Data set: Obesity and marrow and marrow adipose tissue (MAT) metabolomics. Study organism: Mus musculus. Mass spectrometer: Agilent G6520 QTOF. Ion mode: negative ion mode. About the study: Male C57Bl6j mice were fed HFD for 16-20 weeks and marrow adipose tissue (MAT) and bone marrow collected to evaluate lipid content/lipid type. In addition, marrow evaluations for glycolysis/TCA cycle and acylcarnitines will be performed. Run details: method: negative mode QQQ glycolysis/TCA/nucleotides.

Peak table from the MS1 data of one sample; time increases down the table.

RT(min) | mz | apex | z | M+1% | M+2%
18.41 | 347.213 | 3.8e2 | - | - | -
18.43 | 502.009 | 8.3e2 | - | - | -
18.43 | 418.234 | 5.6e2 | - | - | -
18.43 | 517.033 | 5.3e2 | - | - | -
18.43 | 534.810 | 4.7e2 | - | - | -
18.43 | 253.219 | 4.6e2 | - | - | -
18.43 | 527.278 | 3.6e2 | - | - | -
18.43 | 544.304 | 3.2e2 | - | - | -
18.44 | 635.360 | 7.8e2 | - | - | -
18.44 | 421.036 | 7.7e2 | - | - | -
18.44 | 174.954 | 7.1e2 | - | - | -
18.44 | 485.267 | 6.2e2 | - | - | -
18.44 | 313.908 | 6.1e2 | - | - | -
18.44 | 306.077 | 6.0e2 | - | - | -
18.44 | 529.294 | 5.8e2 | - | - | -
18.44 | 491.270 | 5.3e2 | - | - | -
18.44 | 502.016 | 5.1e2 | - | - | -
18.44 | 363.079 | 5.1e2 | - | - | -
18.44 | 579.335 | 4.6e2 | - | - | -
18.44 | 500.272 | 4.1e2 | - | - | -
18.46 | 446.240 | 6.8e2 | - | - | -
18.46 | 116.072 | 5.4e2 | - | - | -
18.46 | 477.270 | 4.8e2 | - | - | -
18.48 | 293.890 | 7.7e2 | - | - | -
18.48 | 279.236 | 6.2e2 | - | - | -
18.48 | 416.272 | 3.0e2 | - | - | -
18.49 | 486.253 | 6.2e2 | - | - | -
18.49 | 440.871 | 5.0e2 | - | - | -
18.49 | 727.361 | 3.6e2 | - | - | -
18.49 | 506.296 | 3.6e2 | - | - | -
18.51 | 339.035 | 6.9e2 | - | - | -
18.51 | 430.834 | 5.5e2 | - | - | -
18.51 | 326.022 | 5.3e2 | - | - | -
18.51 | 531.305 | 5.0e2 | - | - | -
18.51 | 661.370 | 3.4e2 | - | - | -
18.51 | 516.283 | 3.2e2 | - | - | -
18.51 | 329.092 | 2.8e2 | - | - | -
18.53 | 418.228 | 5.6e2 | - | - | -
18.54 | 294.894 | 6.7e2 | - | - | -
18.54 | 330.920 | 6.5e2 | - | - | -
18.54 | 260.917 | 4.1e2 | - | - | -
18.56 | 338.896 | 5.7e2 | - | - | -
18.58 | 440.877 | 5.1e2 | - | - | -
18.58 | 253.019 | 5.0e2 | - | - | -
18.58 | 486.262 | 5.0e2 | - | - | -
18.58 | 511.284 | 4.9e2 | - | - | -
18.58 | 635.351 | 4.6e2 | - | - | -
18.58 | 133.012 | 3.8e2 | - | - | -
18.58 | 444.875 | 3.5e2 | - | - | -
18.61 | 112.938 | 3.2e2 | - | - | -
18.63 | 472.255 | 6.8e2 | - | - | -
18.63 | 260.921 | 4.9e2 | - | - | -
18.63 | 272.889 | 3.6e2 | - | - | -
18.63 | 248.043 | 3.2e2 | - | - | -
18.64 | 311.169 | 4.5e2 | - | - | -
18.64 | 456.829 | 3.8e2 | - | - | -
18.64 | 439.874 | 3.5e2 | - | - | -
18.66 | 368.886 | 3.7e2 | - | - | -
18.66 | 380.907 | 2.9e2 | - | - | -
18.68 | 505.282 | 8.8e2 | - | - | -
18.68 | 504.301 | 7.5e2 | - | - | -
18.68 | 460.235 | 5.4e2 | - | - | -
18.69 | 290.909 | 7.1e2 | - | - | -
18.69 | 486.256 | 7.0e2 | - | - | -
18.69 | 635.362 | 6.7e2 | - | - | -
18.69 | 402.997 | 6.4e2 | - | - | -
18.69 | 474.262 | 4.9e2 | - | - | -
18.69 | 187.099 | 4.4e2 | - | - | -
18.69 | 332.916 | 4.1e2 | - | - | -
18.71 | 517.284 | 7.7e2 | - | - | -
18.71 | 314.908 | 7.2e2 | - | - | -
18.71 | 531.294 | 6.5e2 | - | - | -
18.71 | 233.061 | 5.0e2 | - | - | -
18.71 | 235.924 | 4.5e2 | - | - | -
18.71 | 316.062 | 3.6e2 | - | - | -
18.71 | 211.933 | 3.3e2 | - | - | -
18.73 | 284.266 | 8.0e2 | - | - | -
18.73 | 472.247 | 6.3e2 | - | - | -
18.73 | 532.316 | 6.2e2 | - | - | -
18.73 | 671.338 | 5.4e2 | - | - | -
18.73 | 347.082 | 4.5e2 | - | - | -
18.73 | 490.805 | 3.9e2 | - | - | -
18.73 | 546.305 | 3.7e2 | - | - | -
18.74 | 119.034 | 5.9e2 | - | - | -
18.74 | 449.293 | 5.5e2 | - | - | -
18.74 | 673.335 | 5.2e2 | - | - | -
18.74 | 445.237 | 4.7e2 | - | - | -
18.74 | 401.199 | 4.5e2 | - | - | -
18.74 | 388.129 | 4.2e2 | - | - | -
18.74 | 253.014 | 4.2e2 | - | - | -
18.74 | 471.263 | 3.9e2 | - | - | -
18.74 | 328.957 | 3.8e2 | - | - | -
18.76 | 194.910 | 6.4e2 | - | - | -
18.76 | 517.278 | 6.3e2 | - | - | -
18.76 | 214.914 | 5.0e2 | - | - | -
18.76 | 279.233 | 4.9e2 | - | - | -
18.76 | 579.324 | 3.8e2 | - | - | -
18.77 | 136.936 | 6.3e2 | - | - | -
18.77 | 442.870 | 6.1e2 | - | - | -
18.77 | 499.284 | 5.9e2 | - | - | -
18.77 | 353.861 | 4.7e2 | - | - | -
18.77 | 176.045 | 4.2e2 | - | - | -
18.77 | 354.860 | 3.3e2 | - | - | -
18.79 | 490.278 | 7.9e2 | - | - | -
18.79 | 419.211 | 5.6e2 | - | - | -
18.79 | 440.870 | 5.0e2 | - | - | -
18.79 | 636.360 | 2.8e2 | - | - | -
18.81 | 314.905 | 8.0e2 | - | - | -
18.81 | 371.871 | 6.5e2 | - | - | -
18.81 | 306.073 | 4.4e2 | - | - | -
18.82 | 430.836 | 5.8e2 | - | - | -
18.82 | 671.330 | 4.9e2 | - | - | -
18.82 | 727.359 | 4.0e2 | - | - | -
18.82 | 421.221 | 3.9e2 | - | - | -
18.82 | 516.290 | 3.9e2 | - | - | -
18.84 | 345.089 | 6.9e2 | - | - | -
18.84 | 456.830 | 4.7e2 | - | - | -
18.86 | 486.265 | 4.1e2 | - | - | -
18.86 | 435.282 | 3.8e2 | - | - | -
18.86 | 329.095 | 3.6e2 | - | - | -
18.86 | 119.028 | 3.5e2 | - | - | -
18.87 | 335.900 | 6.1e2 | - | - | -
18.87 | 464.267 | 4.9e2 | - | - | -
18.89 | 346.060 | 7.9e2 | - | - | -
18.89 | 663.341 | 5.2e2 | - | - | -
18.89 | 156.945 | 4.5e2 | - | - | -
18.89 | 697.350 | 4.1e2 | - | - | -
18.91 | 412.822 | 6.9e2 | - | - | -
18.91 | 259.924 | 5.0e2 | - | - | -
18.91 | 276.929 | 4.4e2 | - | - | -
18.91 | 341.033 | 4.0e2 | - | - | -
18.91 | 253.215 | 3.7e2 | - | - | -
18.92 | 289.908 | 7.9e2 | - | - | -
18.92 | 367.887 | 6.4e2 | - | - | -
18.92 | 546.312 | 4.7e2 | - | - | -
18.92 | 519.280 | 4.1e2 | - | - | -
18.92 | 297.820 | 4.1e2 | - | - | -
18.92 | 331.104 | 3.9e2 | - | - | -
18.92 | 130.992 | 3.7e2 | - | - | -
18.92 | 313.908 | 3.6e2 | - | - | -
18.92 | 664.333 | 3.1e2 | - | - | -
18.94 | 214.915 | 4.1e2 | - | - | -
18.94 | 458.229 | 3.4e2 | - | - | -
18.94 | 527.276 | 3.4e2 | - | - | -
18.96 | 446.236 | 6.6e2 | - | - | -
18.96 | 330.925 | 5.8e2 | - | - | -
18.96 | 579.329 | 5.1e2 | - | - | -
18.96 | 449.290 | 3.9e2 | - | - | -
18.97 | 474.844 | 7.9e2 | - | - | -
18.97 | 290.905 | 7.6e2 | - | - | -
18.97 | 274.054 | 7.5e2 | - | - | -
18.97 | 434.300 | 4.1e2 | - | - | -
18.99 | 289.913 | 8.9e2 | - | - | -
18.99 | 529.292 | 8.5e2 | - | - | -
18.99 | 371.866 | 6.6e2 | - | - | -
18.99 | 499.278 | 6.3e2 | - | - | -
18.99 | 485.266 | 5.6e2 | - | - | -
18.99 | 155.946 | 5.3e2 | - | - | -
19.01 | 256.236 | 7.8e2 | - | - | -
19.01 | 250.978 | 5.2e2 | - | - | -
19.01 | 490.802 | 4.8e2 | - | - | -
19.01 | 460.229 | 4.0e2 | - | - | -
19.02 | 470.261 | 8.2e2 | - | - | -
19.02 | 348.878 | 7.5e2 | - | - | -
19.02 | 445.241 | 4.8e2 | - | - | -
19.04 | 398.864 | 5.9e2 | - | - | -
19.06 | 504.293 | 8.9e2 | - | - | -
19.06 | 473.269 | 7.7e2 | - | - | -
19.06 | 447.269 | 5.5e2 | - | - | -
19.06 | 516.290 | 4.1e2 | - | - | -
19.06 | 460.237 | 3.5e2 | - | - | -
19.06 | 440.878 | 3.1e2 | - | - | -
19.07 | 499.275 | 4.7e2 | - | - | -
19.07 | 119.032 | 4.3e2 | - | - | -
19.09 | 491.266 | 4.3e2 | - | - | -
19.12 | 491.274 | 7.0e2 | - | - | -
19.12 | 472.252 | 5.8e2 | - | - | -
19.12 | 434.295 | 3.9e2 | - | - | -
19.14 | 260.920 | 4.3e2 | - | - | -
19.14 | 288.065 | 4.3e2 | - | - | -
19.16 | 446.242 | 5.9e2 | - | - | -
19.16 | 388.133 | 4.0e2 | - | - | -
19.16 | 502.277 | 3.9e2 | - | - | -
19.16 | 506.294 | 3.5e2 | - | - | -
19.16 | 544.299 | 3.4e2 | - | - | -
19.19 | 211.932 | 3.7e2 | - | - | -
19.19 | 408.283 | 3.6e2 | - | - | -
19.21 | 168.989 | 5.2e2 | - | - | -
19.22 | 517.276 | 6.9e2 | - | - | -
19.22 | 442.864 | 5.9e2 | - | - | -
19.22 | 326.022 | 4.0e2 | - | - | -
19.22 | 316.064 | 3.7e2 | - | - | -
19.24 | 339.037 | 7.2e2 | - | - | -
19.24 | 499.281 | 6.9e2 | - | - | -
19.24 | 456.830 | 5.0e2 | - | - | -
19.24 | 531.304 | 5.0e2 | - | - | -
19.26 | 345.092 | 6.9e2 | - | - | -
19.26 | 274.053 | 6.4e2 | - | - | -
19.26 | 477.264 | 5.8e2 | - | - | -
19.26 | 445.238 | 5.6e2 | - | - | -
